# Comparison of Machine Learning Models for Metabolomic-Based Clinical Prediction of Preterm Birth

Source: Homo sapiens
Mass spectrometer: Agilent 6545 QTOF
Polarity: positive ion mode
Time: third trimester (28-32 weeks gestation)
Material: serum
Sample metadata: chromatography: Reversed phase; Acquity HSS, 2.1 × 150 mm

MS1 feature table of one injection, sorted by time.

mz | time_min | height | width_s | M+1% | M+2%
130.029 | 3.73 | 1.0e3 | 3 | - | -
240.120 | 3.74 | 2.3e3 | 4 | - | -
249.070 | 3.74 | 1.5e3 | 4 | - | -
200.090 | 3.74 | 1.2e3 | 4 | - | -
133.538 | 3.74 | 9.0e2 | 7 | - | -
102.032 | 3.74 | 7.9e2 | 4 | - | -
120.080 | 3.74 | 7.6e2 | 7 | - | -
653.361 | 3.74 | 2.6e3 | 4 | - | -
273.129 | 3.76 | 9.5e2 | 9 | - | -
159.113 | 3.77 | 4.3e3 | 3 | 11 | -
352.221 | 3.77 | 1.3e3 | 3 | - | -
154.086 | 3.77 | 1.1e3 | 4 | - | -
239.138 | 3.77 | 3.0e3 | 3 | 18 | -
129.102 | 3.77 | 2.9e3 | 3 | - | -
330.177 | 3.77 | 2.6e3 | 3 | 21 | -
151.082 | 3.77 | 1.0e3 | 3 | - | -
319.135 | 3.78 | 4.3e3 | 3 | 15 | -
195.099 | 3.78 | 4.1e3 | 7 | 14 | -
359.166 | 3.78 | 1.7e3 | 4 | - | -
142.976 | 3.78 | 7.4e2 | 50 | - | -
180.099 | 3.78 | 4.2e3 | 5 | - | -
155.106 | 3.78 | 1.3e3 | 3 | - | -
343.030 | 3.79 | 1.4e3 | 3 | - | -
123.091 | 3.79 | 1.1e3 | 28 | - | -
190.083 | 3.79 | 2.5e3 | 4 | 14 | -
388.182 | 3.79 | 9.5e2 | 4 | - | -
446.225 | 3.79 | 8.3e2 | 17 | - | -
138.054 | 3.79 | 7.4e2 | 4 | - | -
193.083 | 3.80 | 3.0e3 | 7 | - | -
448.240 | 3.80 | 1.5e3 | 10 | 25 | -
545.292 | 3.80 | 5.6e3 | 7 | 26 | -
171.112 | 3.80 | 4.9e3 | 4 | 9 | -
144.101 | 3.80 | 3.2e3 | 4 | - | -
617.313 | 3.80 | 1.5e3 | 7 | 32 | -
125.107 | 3.81 | 1.9e3 | 4 | - | -
283.114 | 3.81 | 1.5e3 | 17 | - | -
556.308 | 3.81 | 1.4e3 | 9 | - | -
293.098 | 3.81 | 1.1e3 | 6 | - | -
344.157 | 3.81 | 8.6e2 | 4 | - | -
315.146 | 3.81 | 8.4e2 | 4 | 69 | -
432.209 | 3.81 | 7.3e2 | 4 | - | -
271.114 | 3.82 | 3.5e3 | 10 | - | -
178.083 | 3.82 | 3.1e3 | 3 | - | -
156.102 | 3.82 | 1.2e3 | 4 | - | -
464.235 | 3.82 | 9.4e2 | 3 | - | -
102.091 | 3.82 | 3.4e3 | 4 | - | -
197.128 | 3.82 | 1.9e3 | 3 | - | -
295.127 | 3.82 | 1.5e3 | 3 | - | -
246.169 | 3.83 | 5.5e3 | 3 | - | -
483.256 | 3.83 | 3.4e3 | 16 | 26 | -
139.075 | 3.83 | 1.6e3 | 4 | - | -
243.083 | 3.84 | 2.6e3 | 6 | 13 | -
239.088 | 3.84 | 2.2e3 | 9 | - | -
111.080 | 3.84 | 1.1e3 | 5 | - | -
290.158 | 3.84 | 8.9e2 | 3 | - | -
174.112 | 3.84 | 8.4e2 | 4 | - | -
177.051 | 3.84 | 8.3e2 | 11 | - | -
243.119 | 3.84 | 3.9e3 | 9 | - | -
97.065 | 3.84 | 1.3e3 | 5 | - | -
245.135 | 3.84 | 1.2e3 | 4 | - | -
146.059 | 3.84 | 1.1e3 | 4 | - | -
361.172 | 3.84 | 9.8e2 | 3 | - | -
118.065 | 3.84 | 8.1e2 | 3 | - | -
181.084 | 3.85 | 3.1e3 | 10 | - | -
291.130 | 3.85 | 9.9e2 | 5 | - | -
203.091 | 3.85 | 7.3e2 | 6 | - | -
505.300 | 3.85 | 2.0e3 | 15 | - | -
215.088 | 3.87 | 4.1e3 | 4 | 11 | -
285.129 | 3.87 | 2.2e3 | 6 | 16 | -
185.115 | 3.87 | 1.7e3 | 3 | - | -
202.180 | 3.87 | 1.3e3 | 3 | - | -
168.018 | 3.87 | 1.0e3 | 4 | - | -
389.177 | 3.87 | 9.6e2 | 5 | - | -
195.099 | 3.88 | 4.4e3 | 3 | - | -
307.128 | 3.88 | 3.6e3 | 8 | 19 | -
294.132 | 3.88 | 7.7e2 | 6 | - | -
253.155 | 3.88 | 3.2e3 | 4 | - | -
193.046 | 3.88 | 2.3e3 | 4 | 11 | -
171.065 | 3.88 | 1.5e3 | 5 | - | -
524.282 | 3.88 | 1.1e3 | 3 | - | -
234.042 | 3.88 | 7.4e2 | 5 | - | -
257.135 | 3.89 | 1.4e3 | 10 | - | -
196.095 | 3.89 | 1.9e3 | 4 | - | -
256.024 | 3.89 | 1.9e3 | 4 | - | -
258.206 | 3.89 | 1.7e3 | 3 | - | -
250.083 | 3.89 | 1.6e3 | 5 | - | -
300.148 | 3.89 | 1.1e3 | 8 | - | -
101.950 | 3.89 | 9.9e2 | 80 | - | -
138.091 | 3.90 | 1.5e3 | 3 | - | -
308.110 | 3.90 | 1.4e3 | 3 | - | -
191.044 | 3.90 | 7.7e2 | 4 | - | -
233.126 | 3.90 | 4.5e3 | 3 | - | -
330.177 | 3.90 | 2.4e3 | 3 | - | -
240.158 | 3.90 | 9.8e2 | 4 | - | -
246.169 | 3.91 | 5.5e3 | 4 | 14 | -
199.057 | 3.91 | 3.3e3 | 3 | - | -
125.107 | 3.91 | 1.8e3 | 3 | - | -
208.094 | 3.91 | 1.5e3 | 4 | - | -
88.039 | 3.91 | 1.4e3 | 4 | - | -
225.159 | 3.91 | 7.7e2 | 4 | - | -
